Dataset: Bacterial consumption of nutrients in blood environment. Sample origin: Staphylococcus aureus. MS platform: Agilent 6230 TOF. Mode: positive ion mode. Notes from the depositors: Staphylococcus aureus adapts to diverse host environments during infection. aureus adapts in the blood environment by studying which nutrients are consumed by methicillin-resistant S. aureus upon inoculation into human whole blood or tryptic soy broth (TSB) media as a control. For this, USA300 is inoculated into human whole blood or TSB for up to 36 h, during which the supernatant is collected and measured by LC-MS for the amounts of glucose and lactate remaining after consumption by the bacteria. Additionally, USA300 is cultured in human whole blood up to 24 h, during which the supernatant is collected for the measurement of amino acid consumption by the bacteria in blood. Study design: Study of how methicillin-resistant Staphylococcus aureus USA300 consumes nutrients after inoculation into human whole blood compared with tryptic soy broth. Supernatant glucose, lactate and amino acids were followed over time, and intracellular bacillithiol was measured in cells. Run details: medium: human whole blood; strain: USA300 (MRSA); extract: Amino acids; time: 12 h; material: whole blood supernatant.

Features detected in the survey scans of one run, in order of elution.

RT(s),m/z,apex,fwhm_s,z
1140,204.024,7.0e3,8,-
1140,490.225,6.9e3,242,-
1141,307.124,1.2e4,15,-
1142,84.995,1.2e4,14,-
1142,158.010,7.3e3,35,-
1143,278.214,1.8e4,22,-
1143,297.148,9.7e3,23,-
1143,272.099,9.3e3,10,-
1143,273.082,8.4e3,9,-
1143,209.184,7.1e3,14,-
1144,279.113,1.2e4,20,-
1145,112.553,1.3e4,91,-
1145,307.122,1.2e4,25,-
1145,189.061,7.5e3,28,-
1146,167.075,1.9e4,98,-
1146,322.184,1.8e4,50,-
1147,241.093,3.3e4,100,-
1147,76.038,1.7e4,6,-
1147,108.106,8.6e3,201,-
1147,312.150,7.6e3,73,-
1148,285.111,1.2e4,13,-
1149,248.089,1.3e4,9,-
1149,200.051,1.3e4,23,-
1150,337.054,1.0e4,43,-
1150,273.078,8.9e3,6,-
1150,204.028,7.1e3,17,-
1151,262.093,1.2e4,8,-
1151,251.238,8.4e3,357,-
1151,216.085,7.6e3,26,-
1151,176.139,6.8e3,75,-
1152,104.105,1.5e4,42,-
1152,311.030,1.4e4,47,-
1152,199.084,9.5e3,11,-
1152,235.164,7.9e3,15,-
1153,228.098,2.5e4,74,-
1153,293.122,1.8e4,28,-
1153,213.108,1.6e4,58,-
1153,297.152,1.0e4,5,-
1153,313.160,8.5e3,34,-
1153,212.105,8.1e3,15,-
